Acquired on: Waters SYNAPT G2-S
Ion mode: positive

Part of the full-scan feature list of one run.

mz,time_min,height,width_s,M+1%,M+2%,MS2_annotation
107.086,6.65,2.5e3,44,-,-,
349.199,6.65,2.5e3,34,-,-,
243.102,6.71,1.2e5,29,-,-,C15H15O3+
430.295,6.71,1.6e4,20,31,-,
448.305,6.71,1.3e4,25,-,-,
451.194,6.71,1.1e4,20,-,-,
297.222,6.71,3.6e3,41,-,-,
511.250,6.71,2.8e3,17,-,-,
504.187,6.71,2.6e3,25,-,-,
441.116,6.77,2.4e4,12,-,-,
411.163,6.77,5.9e3,15,-,-,
355.263,6.77,5.8e3,15,-,-,
295.152,6.77,5.6e3,20,-,-,
344.244,6.77,5.2e3,15,-,-,
204.087,6.77,3.6e3,15,-,-,
457.186,6.77,2.9e3,17,-,-,
314.233,6.85,4.6e5,12,17,-,
338.233,6.85,2.4e4,13,-,-,
255.159,6.85,1.8e4,12,-,-,
213.146,6.85,1.4e4,13,-,-,
149.097,6.85,6.7e3,12,-,-,
277.141,6.85,6.1e3,17,-,-,
281.227,6.85,4.2e3,20,-,-,
589.298,6.85,3.5e3,25,-,-,
358.259,6.91,1.4e4,17,40,-,
357.278,6.91,1.2e4,22,-,-,
219.175,6.91,1.2e4,22,-,-,
391.136,6.91,1.0e4,17,-,-,
412.284,6.91,7.3e3,20,-,-,
487.229,6.91,6.3e3,20,-,-,
453.172,6.91,3.2e3,17,-,-,
535.286,6.99,2.6e4,22,-,-,
257.227,6.99,2.1e4,12,-,-,
179.144,6.99,7.0e3,29,-,-,
161.133,6.99,6.5e3,17,-,-,
441.209,6.99,5.7e3,20,22,-,
137.133,6.99,5.1e3,29,-,-,
283.242,6.99,4.6e3,22,-,-,
209.118,7.05,1.1e5,12,-,-,
261.110,7.05,5.3e4,17,-,-,
251.128,7.05,9.8e3,12,-,-,
485.235,7.05,5.6e3,25,-,-,
533.234,7.05,5.5e3,20,-,-,
369.152,7.05,5.4e3,25,-,-,
651.370,7.05,4.6e3,25,-,-,
431.242,7.13,9.8e4,25,-,-,
255.211,7.13,9.8e4,15,20,-,C19H27+
489.245,7.13,4.7e4,20,-,-,
273.221,7.13,3.0e4,24,-,-,
409.149,7.13,2.0e4,15,-,-,
437.214,7.13,1.3e4,15,26,-,
413.178,7.13,8.4e3,17,-,-,
317.250,7.13,6.8e3,28,-,-,
329.251,7.13,6.7e3,24,-,-,
393.152,7.13,6.7e3,15,-,-,
449.253,7.13,5.7e3,37,-,-,
145.102,7.13,5.5e3,15,-,-,
340.248,7.13,5.3e3,15,-,-,
199.148,7.13,5.0e3,20,-,-,
159.117,7.13,4.5e3,15,-,-,
173.133,7.13,3.3e3,15,-,-,
147.117,7.13,3.2e3,78,-,-,
533.271,7.18,1.9e4,29,-,-,
299.237,7.18,1.2e4,25,-,-,
325.162,7.18,2.7e3,33,-,-,
414.300,7.24,6.8e4,24,-,-,
384.274,7.24,3.8e3,17,-,-,
339.268,7.24,3.1e3,28,-,-,
342.264,7.38,1.8e4,16,-,-,
513.267,7.38,6.5e3,13,-,-,
591.313,7.38,3.3e3,20,-,-,
443.226,7.38,2.7e3,20,-,-,
167.086,7.46,8.9e3,16,-,-,
271.188,7.46,4.3e3,13,-,-,
288.290,7.52,4.8e4,13,18,-,
419.204,7.52,2.6e3,16,-,-,
209.118,7.71,1.4e5,23,-,-,
316.321,7.98,7.2e4,12,-,-,
258.280,8.06,2.0e4,28,-,-,
115.965,8.06,2.8e3,132,-,-,
337.235,8.12,3.9e3,12,-,-,
337.105,8.17,1.4e4,15,-,-,
307.188,8.17,2.6e3,15,-,-,
359.241,8.25,4.5e4,13,-,-,
375.215,8.25,4.4e3,16,-,-,
139.989,8.44,6.1e3,127,-,-,
100.958,8.44,3.8e3,120,9,-,
286.310,8.44,3.2e3,16,-,-,
141.984,8.44,2.5e3,120,18,-,
235.169,8.58,7.8e3,16,-,-,
289.154,8.58,5.7e3,23,-,-,
365.136,8.72,3.9e4,16,23,-,
381.110,8.72,5.0e3,16,-,-,
360.363,8.72,2.8e3,12,-,-,
269.209,8.77,4.9e3,16,-,-,
395.241,8.77,4.8e3,16,-,-,
399.250,8.77,3.0e3,40,-,-,
335.126,8.85,7.9e3,16,22,-,
351.099,8.85,5.6e3,16,15,-,
301.141,8.91,5.3e4,12,-,-,
228.232,9.10,4.5e3,25,-,-,
375.250,9.18,2.0e4,16,-,-,
331.225,9.18,1.3e4,13,-,-,
507.329,9.18,6.2e3,16,-,-,
313.214,9.18,3.5e3,25,15,-,
363.251,9.24,3.1e3,17,-,-,
297.240,9.38,2.2e4,20,17,-,
311.127,9.38,4.3e3,25,18,-,
341.267,9.46,3.2e4,15,19,-,
385.293,9.46,2.0e4,15,22,-,
429.318,9.46,1.1e4,15,-,-,
357.240,9.46,4.0e3,15,-,-,
473.345,9.46,2.8e3,15,-,-,
170.097,9.58,7.2e3,243,20,-,
144.103,9.58,4.1e3,96,11,-,
311.256,9.66,4.7e4,17,17,-,
355.282,9.66,1.6e4,17,21,-,
337.235,9.66,1.0e4,13,20,-,
327.230,9.66,3.6e3,17,-,-,
371.256,9.66,2.6e3,17,-,-,
399.308,9.71,1.0e4,16,-,-,
443.334,9.71,9.8e3,16,25,-,
487.360,9.71,6.2e3,13,-,-,
270.280,9.71,4.8e3,12,-,-,
282.222,9.79,9.6e3,16,19,-,
325.271,9.85,1.7e4,12,-,-,
550.628,9.85,9.0e3,12,-,-,
369.297,9.93,5.6e3,20,-,-,
317.121,9.93,2.5e3,251,-,-,
501.375,9.99,7.8e3,25,-,-,
413.323,9.99,7.7e3,16,-,-,
457.349,9.99,7.3e3,16,-,-,
217.105,9.99,4.1e3,247,11,-,
173.079,10.18,4.2e3,248,-,-,
215.126,10.18,2.6e3,251,-,-,
429.240,10.59,9.2e3,16,27,-,
413.266,10.59,8.9e3,16,26,-,
393.298,10.59,5.0e3,13,-,-,
610.184,10.86,6.7e3,15,51,42,
631.113,10.86,4.7e3,12,56,49,
701.408,11.32,1.4e4,12,-,-,
663.452,11.32,3.9e3,12,-,-,C42H64O4P+
229.141,12.58,5.0e3,247,-,-,
557.094,12.71,1.8e4,12,46,44,
536.165,12.71,6.4e3,12,-,-,
124.088,13.18,2.0e4,40,6,-,
247.167,13.18,3.2e3,20,-,-,
103.956,13.23,8.3e3,32,-,-,
102.128,13.23,5.6e3,17,-,-,
144.983,13.23,4.3e3,24,-,-,
105.955,13.23,4.0e3,56,-,-,
258.900,13.29,1.2e4,28,-,-,
274.873,13.29,5.1e3,17,-,-,
128.144,13.29,3.6e3,20,-,-,
230.141,13.37,8.6e3,20,-,-,
194.118,13.37,4.7e3,17,-,-,
125.083,13.37,4.1e3,227,-,-,
165.114,13.37,3.9e3,28,-,-,
139.989,13.43,1.5e5,20,-,-,
184.885,13.51,7.2e3,13,-,-,
156.890,13.51,3.5e3,13,-,-,
108.962,13.51,2.9e3,16,-,-,
122.965,13.51,2.6e3,13,-,-,
113.964,13.71,2.2e4,41,-,-,
141.959,13.71,7.1e3,41,-,-,
191.941,13.76,2.9e3,63,-,-,
114.972,13.76,2.5e3,52,-,-,
137.988,13.84,2.0e4,36,9,-,
126.972,13.84,5.3e3,39,8,-,
158.963,13.84,5.1e3,76,-,-,
218.929,13.84,4.6e3,60,11,10,
112.957,13.84,4.1e3,39,-,-,
117.935,13.84,4.1e3,39,-,-,
142.967,13.84,3.8e3,39,-,-,
262.858,13.84,3.0e3,31,10,-,
190.934,13.90,9.0e3,51,-,-,
130.967,13.90,3.7e3,43,-,-,
